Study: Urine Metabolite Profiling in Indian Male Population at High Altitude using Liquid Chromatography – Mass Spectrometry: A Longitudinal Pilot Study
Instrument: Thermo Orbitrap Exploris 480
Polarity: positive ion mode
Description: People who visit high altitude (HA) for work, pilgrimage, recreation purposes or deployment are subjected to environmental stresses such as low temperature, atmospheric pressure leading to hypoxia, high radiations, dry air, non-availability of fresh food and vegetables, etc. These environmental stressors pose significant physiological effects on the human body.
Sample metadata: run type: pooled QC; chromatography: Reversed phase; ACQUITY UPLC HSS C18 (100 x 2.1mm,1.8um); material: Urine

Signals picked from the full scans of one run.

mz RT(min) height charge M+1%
450.1763 6.88 1.5e7 1 20
295.1654 6.88 1.1e7 - -
191.1068 6.88 1.1e7 - -
324.1807 6.88 9.5e6 1 25
320.1493 6.88 9.0e6 - -
133.0649 6.88 6.3e6 - -
167.1068 6.88 6.0e6 - -
532.2215 6.88 5.9e6 - -
176.0707 6.88 5.7e6 - -
208.0970 6.88 4.8e6 - -
269.1385 6.88 4.7e6 - -
257.1750 6.88 4.0e6 - -
494.2601 6.88 3.9e6 - -
384.2384 6.88 3.1e6 - -
408.1869 6.88 2.9e6 - -
403.2333 6.88 2.8e6 - -
313.1647 6.88 2.8e6 - -
197.1174 6.88 2.7e6 - -
351.2169 6.88 2.7e6 - -
480.2441 6.88 2.6e6 - -
143.1068 6.88 2.5e6 - -
283.1655 6.90 1.8e7 - -
478.2652 6.90 1.6e7 1 19
420.1869 6.90 1.4e7 - -
211.1330 6.90 1.4e7 - -
535.1928 6.90 1.2e7 - -
464.2495 6.90 1.2e7 - -
195.1381 6.90 1.1e7 - -
299.1280 6.90 1.0e7 - -
462.2338 6.90 9.5e6 - -
475.1602 6.90 8.0e6 - -
478.2288 6.90 7.0e6 - -
253.1801 6.90 6.8e6 - -
502.2289 6.90 5.2e6 - -
431.2280 6.90 4.7e6 - -
466.2650 6.90 4.6e6 - -
595.2502 6.90 4.5e6 - -
261.1236 6.90 4.1e6 - -
271.1905 6.90 3.9e6 - -
221.1902 6.90 3.8e6 - -
209.1537 6.90 3.2e6 - -
175.1118 6.90 3.0e6 - -
130.0652 6.90 2.9e6 - -
147.1170 6.90 2.9e6 - -
191.1432 6.90 2.8e6 - -
358.1501 6.91 1.6e7 - -
195.1017 6.91 1.5e7 - -
380.1920 6.91 1.2e7 - -
481.2437 6.91 5.0e6 - -
447.1979 6.91 4.8e6 - -
454.2076 6.91 4.4e6 - -
278.1424 6.91 4.0e6 - -
384.1480 6.91 3.9e6 - -
367.2230 6.91 3.8e6 - -
525.2700 6.91 3.5e6 - -
449.2388 6.91 3.2e6 - -
283.1907 6.91 3.0e6 - -
394.2076 6.91 2.6e6 - -
109.1012 6.91 2.5e6 - -
507.2805 6.93 1.5e7 - -
249.1124 6.93 1.4e7 - -
226.1439 6.93 7.7e6 - -
165.0911 6.93 7.2e6 - -
489.2700 6.93 7.0e6 - -
147.0807 6.93 6.1e6 - -
276.1630 6.93 4.3e6 - -
378.1763 6.93 4.2e6 - -
551.2603 6.93 3.8e6 - -
372.1478 6.93 3.5e6 - -
361.1864 6.93 2.7e6 - -
251.1280 6.94 2.3e7 - -
543.2805 6.94 1.7e7 1 35
515.2240 6.94 1.2e7 - -
226.3697 6.94 9.7e6 - -
448.2546 6.94 7.3e6 - -
496.2757 6.94 7.3e6 - -
387.2573 6.94 4.1e6 - -
360.2748 6.94 4.1e6 - -
341.1962 6.94 3.9e6 - -
311.1862 6.94 3.6e6 - -
121.1012 6.94 3.5e6 - -
479.2493 6.94 3.1e6 - -
169.1224 6.94 2.9e6 - -
241.1437 6.96 7.1e6 - -
267.1229 6.96 6.8e6 - -
396.2383 6.96 4.0e6 - -
295.2019 6.96 3.1e6 - -
273.1811 6.96 2.9e6 - -
305.1756 6.96 2.5e6 - -
420.1870 6.98 2.0e7 1 26
463.1927 6.98 1.3e7 - -
433.2073 6.98 9.9e6 1 25
246.1524 6.98 9.8e6 - -
493.2393 6.98 9.4e6 - -
415.1967 6.98 8.9e6 - -
343.1390 6.98 7.5e6 - -
423.1657 6.98 4.4e6 - -
286.1652 6.98 4.1e6 - -
444.2963 6.98 3.9e6 - -
430.2075 6.98 3.4e6 - -
345.1911 6.98 2.5e6 - -
490.2650 6.99 2.2e7 1 21
429.2123 6.99 1.6e7 1 21
446.2389 6.99 1.4e7 - -
370.2593 6.99 8.6e6 - -
422.2026 6.99 7.2e6 - -
219.1381 6.99 6.2e6 - -
201.1275 6.99 5.8e6 - -
522.2914 6.99 5.4e6 - -
386.1636 6.99 4.7e6 - -
372.2746 6.99 3.9e6 - -
360.1843 6.99 3.8e6 - -
487.2540 6.99 3.5e6 - -
360.1919 6.99 3.4e6 - -
163.1119 6.99 2.5e6 - -
312.1810 6.99 2.4e6 - -
310.1924 7.01 1.8e7 - -
632.3641 7.01 1.5e7 - -
386.2540 7.01 1.4e7 - -
402.2855 7.01 1.2e7 - -
333.2064 7.01 8.1e6 - -
149.0234 7.01 6.9e6 - -
290.1788 7.01 5.9e6 - -
544.1850 7.01 4.2e6 - -
268.1545 7.01 3.5e6 - -
197.1538 7.01 3.1e6 - -
133.1013 7.01 3.0e6 - -
395.1704 7.01 2.4e6 - -
410.2540 7.01 2.4e6 - -
505.2649 7.01 2.3e6 - -
241.1800 7.03 1.4e7 - -
457.2050 7.03 1.3e7 - -
245.0923 7.03 9.9e6 - -
585.3020 7.03 8.2e6 - -
205.1589 7.03 7.4e6 - -
524.2494 7.03 7.3e6 - -
381.1910 7.03 5.6e6 - -
352.2122 7.03 5.3e6 - -
177.1639 7.03 4.0e6 - -
374.2176 7.03 3.9e6 - -
252.1314 7.03 3.8e6 - -
487.2289 7.03 2.5e6 - -
279.1228 7.03 2.5e6 - -
306.2068 7.03 2.5e6 - -
310.1853 7.04 2.1e7 - -
310.2197 7.04 1.9e7 1 17
456.1868 7.04 1.0e7 - -
398.2541 7.04 9.6e6 - -
226.3723 7.04 8.5e6 - -
310.1792 7.04 6.7e6 - -
994.5214 7.04 6.6e6 - -
499.1928 7.04 5.7e6 - -
270.1526 7.04 5.3e6 - -
886.4647 7.04 5.1e6 - -
149.0962 7.04 4.8e6 - -
310.2262 7.04 4.6e6 - -
534.2915 7.04 4.4e6 - -
359.1706 7.04 3.9e6 - -
262.0632 7.06 1.2e7 - -
130.0652 7.06 1.1e7 - -
382.2593 7.06 9.3e6 1 17
334.2014 7.06 7.4e6 - -
428.1919 7.06 6.6e6 - -
442.2077 7.06 6.5e6 1 36
325.2013 7.06 6.4e6 - -
249.1487 7.06 6.0e6 - -
495.2552 7.06 6.0e6 - -
424.2005 7.06 5.7e6 - -
992.5056 7.06 4.9e6 - -
601.2968 7.06 4.9e6 - -
125.0961 7.06 4.4e6 - -
267.1229 7.06 4.2e6 - -
425.1812 7.06 3.7e6 - -
376.1970 7.06 3.6e6 - -
374.2905 7.06 3.5e6 - -
478.1712 7.06 3.4e6 - -
541.2648 7.07 2.3e7 - -
322.1649 7.07 1.5e7 - -
602.2997 7.07 1.3e7 1 33
332.2435 7.07 9.7e6 - -
558.2911 7.07 9.4e6 - -
500.2858 7.07 8.8e6 - -
365.2326 7.07 8.4e6 - -
529.2946 7.07 8.0e6 - -
489.2700 7.07 7.6e6 - -
215.1432 7.07 7.5e6 - -
634.3801 7.07 7.1e6 - -
653.4009 7.07 6.7e6 - -
149.0598 7.07 5.4e6 - -
520.2759 7.07 5.1e6 - -
588.3381 7.07 3.3e6 - -
441.2125 7.07 2.7e6 - -
445.2268 7.07 2.6e6 - -
370.1323 7.07 2.5e6 - -
511.2840 7.09 1.3e7 - -
532.2217 7.09 9.4e6 - -
424.2182 7.09 8.2e6 - -
494.2390 7.09 7.9e6 1 41
247.1330 7.09 6.5e6 - -
397.1862 7.09 6.3e6 - -
